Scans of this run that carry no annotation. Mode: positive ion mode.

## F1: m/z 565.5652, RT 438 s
310.2990	999
282.2668	833
311.3029	190
281.2813	147
283.2710	146
327.3276	145
299.2939	141
309.3145	134
312.3106	59
300.2982	43
328.3286	43

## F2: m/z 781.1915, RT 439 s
781.1878	999
355.0637	269
357.0596	248
356.0598	189
223.0448	148
299.0499	122
281.0404	114
225.0455	113
122.0669	95
361.0188	92
167.0336	87
301.0484	87
373.0809	77
300.0453	71
371.0932	64
266.9834	63
226.0243	62
284.9953	62

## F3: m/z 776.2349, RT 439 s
355.0611	999
299.0501	468
359.0165	378
371.0951	300
223.0441	245
357.0567	231
356.0632	220
284.9974	208
360.0214	203
429.0786	188
194.9822	186
300.0497	152
341.0107	137
281.0397	135
361.0223	122
373.0834	117
225.0252	114
301.0480	101

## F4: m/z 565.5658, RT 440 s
310.2997	999
282.2664	957
311.3019	225
283.2686	172
299.2928	163
309.3147	152
281.2827	152
327.3271	108
300.2952	81
312.3066	46
328.3289	45
565.5620	42
284.2834	37

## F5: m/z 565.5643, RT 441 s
310.2992	999
282.2672	967
283.2695	292
281.2812	252
327.3265	237
299.2927	208
309.3132	184
311.3017	183
284.2771	108
565.5676	68
312.3070	61
328.3297	57
300.2906	42
483.3727	31

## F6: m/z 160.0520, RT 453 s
130.0382	999
160.0520	364
115.0246	276
143.0464	269
132.0547	165
117.0300	145
142.0396	112
131.0433	107
105.0394	59
120.0262	53
158.0347	42

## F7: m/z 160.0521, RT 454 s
130.0381	999
160.0516	360
132.0534	286
143.0479	270
115.0247	157
131.0431	78
117.0274	72
142.0404	68
116.0293	57
158.0385	49
141.0329	38
158.1319	35
129.0305	34

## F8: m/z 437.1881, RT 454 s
437.1856	999
267.0970	107
184.8716	51
138.0276	51
326.1951	51
435.2366	51
235.0825	48
269.0035	43

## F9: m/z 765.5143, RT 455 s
765.5131	999
483.2540	79
537.4453	58
509.2639	44
537.3019	41
511.2794	39
198.9552	38
484.2591	32
510.2712	32
311.2454	31
762.5353	24
535.4403	23
589.4758	22
538.4555	22
590.4777	19
339.2827	19
536.4280	17
216.9666	16

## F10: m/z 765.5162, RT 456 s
765.5181	999
509.2679	71
483.2533	55
589.4838	53
537.3037	47
511.2845	42
510.2712	40
484.2506	35
537.4449	30
536.4283	20
311.2459	18
593.5479	17
538.3082	17
244.1090	15
485.2587	14
198.9613	13
512.2933	13

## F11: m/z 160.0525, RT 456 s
130.0381	999
160.0529	360
132.0542	262
143.0475	249
115.0261	240
131.0435	138
117.0279	130
105.0392	75
133.0549	60
158.0363	49

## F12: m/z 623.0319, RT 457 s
540.0039	999
623.0325	849
477.9850	411
558.0156	337
475.9891	250
393.9643	227
455.9831	186
413.9709	183
331.9430	157
415.9678	157
541.0063	116
351.9499	75
289.9311	65
457.9785	62
373.9579	58
269.9222	56
329.9492	55
353.9501	52

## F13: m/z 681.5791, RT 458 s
115.0577	999
351.2917	638
369.3020	590
681.5787	514
352.2783	381
116.0412	185
370.3065	145
333.2779	143
353.2771	89
159.0540	84
133.0703	77
237.2047	72
116.0612	67
334.2842	61
387.3165	52
70.0287	51
306.2695	36

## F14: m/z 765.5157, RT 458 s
765.5143	999
509.2710	121
511.2827	93
589.4814	70
339.2803	63
590.4879	31
537.4516	30
483.2854	29
483.2542	27
575.5121	27
311.2466	26
536.4367	22
512.2842	19
563.4576	16
763.5270	16
447.2796	15
510.2838	15
762.4449	14

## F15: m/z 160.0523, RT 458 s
130.0381	999
160.0531	437
143.0472	317
115.0259	221
132.0543	213
117.0294	183
116.0280	118
131.0427	106
118.0384	75
142.0404	51
105.0396	48

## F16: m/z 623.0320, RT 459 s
540.0044	999
623.0320	759
477.9862	363
558.0157	310
393.9644	257
455.9825	227
475.9907	221
415.9678	142
413.9712	128
331.9441	110
541.0068	109
351.9514	105
289.9307	76
457.9773	63
333.9393	58
125.9637	55
291.9256	54
373.9553	54

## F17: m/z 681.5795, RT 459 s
115.0578	999
351.2912	633
369.3031	599
681.5775	550
352.2775	373
353.2790	207
116.0426	182
333.2785	150
370.3041	142
159.0526	124
116.0599	76
237.2053	68
133.0690	64
334.2806	62
387.3156	55
70.0294	55
141.0400	37
305.2881	31

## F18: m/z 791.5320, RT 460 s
791.5322	999
509.2710	101
788.5049	84
537.2993	79
615.4897	56
194.9837	34
538.3047	32
510.2722	24
311.2471	21
789.5100	18
190.8806	17
563.4569	16
657.5026	16
787.4926	15
616.4948	13
437.1880	13
511.2675	13
726.5499	12

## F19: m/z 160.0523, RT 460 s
130.0382	999
160.0513	336
143.0474	288
132.0544	178
115.0257	165
117.0294	85
131.0429	84
116.0303	52
103.0238	51
78.0134	43

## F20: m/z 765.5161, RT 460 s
765.5137	999
511.2838	119
509.2664	79
483.2545	74
590.4771	62
589.4774	62
339.2810	60
311.2502	55
198.9553	46
437.1964	44
575.5015	40
536.4293	39
327.1297	35
537.4385	31
265.2428	28
762.4468	28
593.5464	27
481.2794	27

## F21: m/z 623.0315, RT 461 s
540.0038	999
623.0320	824
477.9843	350
558.0144	331
393.9633	251
455.9820	234
475.9889	216
413.9698	153
415.9679	148
331.9428	109
351.9503	97
541.0118	97
289.9302	78
457.9781	62
269.9219	59
353.9462	58
329.9465	53
125.9639	49

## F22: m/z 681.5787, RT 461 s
115.0579	999
351.2918	614
681.5778	584
369.3030	445
352.2785	292
116.0411	165
159.0526	115
333.2790	97
370.3073	90
133.0710	84
353.2810	80
387.3130	60
116.0593	51
70.0301	46
237.2036	39
334.2837	39
141.0400	38
243.1198	32

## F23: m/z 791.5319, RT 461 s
791.5313	999
788.5025	154
509.2714	130
537.3011	86
615.5018	58
787.5021	58
510.2685	51
563.4688	51
789.5063	46
616.5016	40
533.2696	33
284.8005	33
534.2722	30
562.4498	27
725.5514	26
447.2657	24
395.2005	23
194.9844	22

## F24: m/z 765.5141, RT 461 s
765.5143	999
509.2709	120
511.2834	92
589.4790	42
339.2796	27
537.4490	26
510.2719	22
467.2883	22
590.4951	20
575.5005	19
437.1892	18
512.3025	18
311.2511	18

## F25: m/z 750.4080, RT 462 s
709.3821	999
711.3837	457
710.3865	455
712.3851	229
713.3884	71
194.9838	38

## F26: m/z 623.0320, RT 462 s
540.0046	999
623.0318	907
477.9858	424
558.0156	332
393.9619	231
475.9909	220
455.9823	198
415.9642	157
331.9438	139
413.9697	131
541.0063	113
289.9297	105
351.9517	99
457.9786	79
269.9215	55
291.9263	53
478.9811	49
353.9464	49

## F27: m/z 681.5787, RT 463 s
115.0577	999
351.2914	695
681.5807	549
369.3021	531
352.2804	396
116.0414	211
333.2796	161
159.0521	124
370.3071	106
353.2792	88
133.0696	67
70.0294	65
237.2055	64
387.3153	54
238.2082	44
371.3132	37
254.2328	35
334.2792	35

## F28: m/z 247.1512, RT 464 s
124.0591	999
148.0624	213
107.0310	110
165.0907	79
125.0617	76
120.0519	61
154.0510	44
83.0261	41

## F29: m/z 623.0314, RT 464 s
540.0043	999
623.0312	898
477.9852	354
558.0143	334
393.9641	270
475.9897	257
455.9830	199
415.9663	161
413.9697	159
331.9445	131
541.0080	81
351.9511	79
289.9310	68
457.9814	62
290.9144	54
291.9254	50
373.9565	49
353.9468	47

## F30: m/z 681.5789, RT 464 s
115.0575	999
681.5780	705
351.2915	679
369.3038	571
352.2774	345
370.3047	217
116.0419	151
333.2788	142
387.3145	110
237.2036	99
353.2827	96
116.0601	88
159.0543	84
70.0292	73
133.0719	56
141.0396	46
388.3206	38
334.2855	36

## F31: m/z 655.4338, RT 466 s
655.4343	999
460.2912	984
445.2683	254
461.2919	247
244.1133	240
446.2729	102
462.2942	78
485.3968	69
115.0590	60
443.2835	60
245.1130	53
147.0489	52
417.2372	47
169.1116	45
255.1213	42
351.2914	34
310.2049	33

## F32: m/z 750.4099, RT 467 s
709.3821	999
711.3820	596
710.3867	506
712.3839	211
713.3832	31

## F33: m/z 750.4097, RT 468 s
709.3815	999
711.3817	524
710.3843	464
712.3851	211
713.3859	37
693.3575	30

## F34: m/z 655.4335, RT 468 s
460.2896	999
655.4327	979
461.2935	250
244.1127	217
445.2649	195
446.2676	134
115.0573	78
462.2995	51
311.2822	45
70.0293	43
245.1126	43
213.1443	38
197.1080	37
652.5674	36
370.3088	34
479.3076	34
485.3864	31

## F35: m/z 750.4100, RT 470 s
709.3816	999
711.3815	636
710.3860	567
712.3818	242
713.3871	50

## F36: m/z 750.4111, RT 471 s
709.3832	999
711.3826	536
710.3862	459
712.3857	178
713.3842	35

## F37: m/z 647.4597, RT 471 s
647.4576	999
441.2854	168
347.1650	130
115.0578	112
442.2918	97
291.1049	94
608.4244	88
244.1131	56
348.1734	53
591.4018	45
369.2971	38
403.2390	35
351.2885	35
235.0344	35
447.2162	30
645.5493	29
645.3566	29
184.8658	28

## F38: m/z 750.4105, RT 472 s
709.3824	999
711.3837	525
710.3861	494
712.3843	212
713.3848	36
693.3478	31

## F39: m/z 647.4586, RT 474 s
647.4601	999
347.1679	215
441.2865	206
291.1019	96
608.4225	87
147.0932	77
348.1722	62
115.0560	60
189.1443	52
609.4195	51
244.1126	50
442.2938	38
385.2184	37
352.2903	35
591.4136	33
437.1840	33
351.2867	33
645.5121	27

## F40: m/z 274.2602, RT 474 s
274.2588	999
256.2489	154
117.0409	101
254.2337	98
191.0636	94
218.0889	69
88.0445	66
155.0633	55
230.1264	53

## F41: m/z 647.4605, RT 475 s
647.4595	999
441.2864	306
347.1657	226
291.0986	101
442.2913	101
591.4025	59
147.0925	45
189.1432	45
244.1149	42
161.1122	37
351.2903	36
608.4187	33
115.0552	32
348.1762	31
592.4031	30
403.2289	27
352.2933	27
645.5569	25

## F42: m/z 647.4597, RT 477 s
647.4573	999
441.2899	142
347.1696	134
291.1026	103
147.0916	92
608.4230	80
591.3994	51
385.2207	44
403.2332	40
244.1120	37
235.0359	37
442.2871	37
189.1421	36
348.1667	32
115.0579	30
137.0422	21
645.2496	21
148.0955	19

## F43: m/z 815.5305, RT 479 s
815.5280	999
533.2688	231
559.2851	103
534.2667	45
560.2831	42
537.2996	41
797.5255	36
538.3093	31
437.1984	24
327.2143	23
216.9038	19
339.2699	19
798.5258	19
535.2773	19

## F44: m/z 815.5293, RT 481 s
815.5303	999
533.2667	187
559.2870	86
534.2686	58
537.3028	42
327.2204	30
560.2939	28
797.5178	18
339.2775	17
535.2875	14
515.2694	14
279.0366	13
340.2817	13
475.2883	13
158.9413	13
211.0375	12

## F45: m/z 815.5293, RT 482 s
815.5300	999
533.2667	291
559.2793	111
534.2688	71
537.2953	63
560.2853	35
327.2130	29
220.9851	23
301.1939	23
538.3119	19
339.2812	18
797.5298	17
561.2975	16
493.3038	14
160.9593	14
798.5267	12
799.5291	12
535.2897	12

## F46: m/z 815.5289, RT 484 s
815.5287	999
537.3038	217
533.2670	151
559.2828	150
327.2177	73
560.2896	45
339.2813	45
643.5287	43
538.3066	42

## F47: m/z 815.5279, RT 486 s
815.5289	999
533.2687	227
559.2814	107
534.2634	42
537.3030	35
327.2214	27
220.9868	25
160.9586	24
560.2747	19
797.5233	18
591.5037	15

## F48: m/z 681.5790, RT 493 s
115.0577	999
351.2914	495
681.5750	430
369.3011	401
352.2774	364
333.2799	150
116.0415	130
370.3042	101
159.0526	88
237.2051	74
116.0605	68
141.0389	63
70.0275	61
353.2853	51
133.0695	44

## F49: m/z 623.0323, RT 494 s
540.0046	999
623.0307	806
477.9826	400
558.0164	322
475.9898	235
393.9623	212
455.9808	195
413.9701	170
415.9631	169
351.9505	112
331.9445	109
541.0060	94
289.9306	66
457.9775	56
311.9393	55
478.9764	51
290.9166	43
353.9432	41

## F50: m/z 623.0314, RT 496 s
540.0036	999
623.0329	888
477.9863	378
558.0141	361
393.9653	262
475.9904	259
455.9831	152
413.9700	142
415.9699	140
331.9407	126
351.9467	83
289.9332	79
541.0077	71
457.9762	65
478.9861	59
269.9194	57
287.9355	46
267.9268	45

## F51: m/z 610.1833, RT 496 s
355.0609	999
284.9975	408
299.0501	400
239.0786	386
356.0619	320
357.0606	224
266.9854	201
221.0667	188
167.0330	170
300.0499	167
73.0115	156
539.4375	156
240.0801	152
149.0216	140
281.0370	128
400.9828	115
418.9936	93
489.0526	88

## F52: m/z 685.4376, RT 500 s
685.4372	999
115.0577	11

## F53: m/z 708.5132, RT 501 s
551.3271	999
495.2628	953
607.3909	686
663.4553	639
552.3286	411
608.3928	407
496.2635	363
664.4551	236
439.1997	209
665.4609	100
553.3306	86
440.2007	63
609.4031	58
497.2754	53
539.4371	39
158.9404	34

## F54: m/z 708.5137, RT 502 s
551.3262	999
495.2627	982
607.3914	721
663.4556	601
552.3316	366
664.4579	318
496.2656	312
608.3946	305
439.1971	166
553.3275	78
665.4587	74
609.4038	70
440.2008	69
497.2709	50
383.1289	47
377.3040	45
115.0566	43
705.5715	30

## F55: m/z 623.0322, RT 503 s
540.0017	999
623.0309	782
558.0148	318
477.9845	303
393.9616	208
455.9847	194
475.9898	153
413.9708	149
541.0034	114
415.9654	105
395.9605	76
351.9514	76
333.9355	60
331.9420	60
457.9798	56
289.9278	52
478.9781	51
371.9568	46

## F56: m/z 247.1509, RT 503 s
124.0592	999
148.0633	206
107.0302	105
83.0275	48
125.0608	46
165.0902	44
120.0521	31

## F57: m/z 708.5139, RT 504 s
551.3282	999
495.2636	925
607.3911	833
663.4559	577
496.2651	434
608.3936	408
552.3297	349
664.4582	338
439.1975	184
553.3371	83
609.3992	83
665.4658	75
497.2621	72
440.2079	66
705.5712	42
115.0560	38

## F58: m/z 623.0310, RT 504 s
540.0056	999
623.0314	879
477.9856	421
558.0128	293
475.9896	200
415.9662	183
393.9629	171
413.9725	159
351.9478	130
541.0095	128
455.9827	124
289.9287	78
373.9543	77
287.9341	64
395.9604	60
125.9650	53
331.9438	52
411.9719	52

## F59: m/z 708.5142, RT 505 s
551.3262	999
495.2630	899
607.3894	734
663.4555	528
664.4568	401
608.3931	357
552.3313	312
496.2678	294
439.2013	160
609.4009	84
553.3331	76
440.2029	70
497.2715	39
665.4633	37

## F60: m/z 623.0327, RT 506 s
540.0042	999
623.0301	909
477.9850	372
558.0172	279
455.9826	218
475.9925	215
393.9647	201
413.9706	143
331.9452	117
351.9531	109
415.9671	80
311.9385	74
391.9680	72
289.9303	72
329.9460	66
309.9383	63
541.0065	62
333.9386	56

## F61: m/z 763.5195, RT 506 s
101.0394	999
551.3275	151
607.3984	135
495.2615	122
663.4512	75
608.4012	59
102.0445	58
102.0968	53
198.9550	51
216.9096	39
725.5505	37

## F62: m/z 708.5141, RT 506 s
551.3273	999
495.2625	936
607.3915	732
663.4553	539
552.3314	321
608.3938	306
496.2661	290
664.4571	223
439.1971	187
553.3340	73
497.2691	65
440.1971	60
665.4595	55
383.1353	39
609.3904	34

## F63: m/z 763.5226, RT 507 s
101.0405	999
495.2633	239
607.3931	128
102.0974	92
663.4585	86
551.3275	64
102.0441	50
216.9043	47
608.3966	44
59.0220	41
552.3268	39

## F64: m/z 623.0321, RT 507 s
540.0043	999
623.0310	777
477.9852	373
558.0143	266
393.9645	201
475.9851	190
455.9837	187
413.9691	150
415.9639	145
351.9501	119
541.0042	97
331.9460	74
353.9470	71
457.9774	70
289.9347	53
411.9763	50
311.9376	44
416.9514	44

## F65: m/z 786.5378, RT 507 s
124.0591	999
607.3895	421
551.3270	370
122.0687	328
495.2631	278
663.4534	275
608.3962	230
105.0401	219
552.3298	196
664.4560	153
496.2666	80
725.5430	73
125.0623	52
194.9835	51
609.3899	47
106.0434	42
439.1963	42
665.4684	36

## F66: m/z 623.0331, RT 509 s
540.0046	999
623.0312	878
558.0132	311
477.9852	295
455.9806	244
475.9882	201
393.9657	189
331.9439	110
413.9636	108
541.0047	104
415.9659	91
351.9518	56
289.9322	52
291.9278	52
373.9550	52
290.9122	50
311.9352	46
354.9311	42

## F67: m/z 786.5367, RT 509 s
124.0586	999
551.3260	507
607.3929	480
105.0388	360
663.4584	331
495.2580	293
122.0688	249
664.4589	181
608.3967	154
552.3328	141
125.0596	99
439.2006	79
496.2638	75
609.3968	50
665.4629	46
194.9831	43
725.5505	38
123.0754	36

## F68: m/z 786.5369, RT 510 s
124.0589	999
551.3279	457
607.3909	453
663.4517	375
105.0394	328
495.2601	283
122.0686	243
608.3966	176
664.4565	161
552.3286	145
496.2659	117
125.0632	89
725.5364	58
439.2018	50
553.3344	46
609.3981	35

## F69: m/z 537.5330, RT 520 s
282.2663	999
281.2805	169
283.2674	169
299.2914	149
256.2480	69
311.2887	46
158.9400	43
284.2845	36
300.2957	34

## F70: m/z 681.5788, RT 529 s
115.0576	999
681.5776	577
369.3015	504
351.2903	500
352.2850	272
116.0411	177
333.2797	132
353.2837	130
359.0207	97
159.0516	85
370.3038	81
237.2023	68
116.0621	67
70.0288	60
133.0706	59
619.5189	58
387.3078	48
305.2822	47

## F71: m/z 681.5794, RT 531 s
115.0575	999
681.5784	524
351.2896	476
369.3030	429
352.2794	351
333.2796	173
116.0408	169
370.3037	143
158.9411	129
353.2834	117
90.9443	67
387.3169	66
70.0288	57
116.0598	51
305.2841	46
607.3945	45
237.2054	45
141.0376	43

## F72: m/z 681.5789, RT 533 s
115.0573	999
681.5790	714
369.3021	636
351.2905	440
352.2769	403
333.2829	194
116.0404	160
370.3066	158
159.0507	94
226.9332	81
353.2829	80
70.0280	69
311.2815	63
133.0712	60
551.3290	56
387.3154	55
125.0690	54
305.2869	50

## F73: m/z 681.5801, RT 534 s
115.0575	999
681.5776	539
369.3014	472
351.2917	460
352.2816	342
333.2813	155
370.3070	150
70.0283	111
159.0543	100
116.0408	93
353.2803	87
133.0694	78
387.3147	73
226.9319	68
237.2088	65
158.9408	64
305.2827	59
160.0545	51

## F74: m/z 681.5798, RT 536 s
115.0574	999
351.2913	740
681.5800	728
369.3012	546
352.2771	470
370.3040	210
333.2791	173
159.0539	164
353.2812	118
116.0622	115
116.0420	99
237.2078	84
158.9397	84
387.3142	59
359.0164	55
305.2911	52
334.2838	51
311.2831	49

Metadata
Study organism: Skin microbe isolates
MS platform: impact HD
This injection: setting: human skin isolate; extract: SPE HLB, 100% MeOH elution; medium: TSB; material: culture extract of skin isolate
Title: Human Skin Microbiome Isolates
Tags: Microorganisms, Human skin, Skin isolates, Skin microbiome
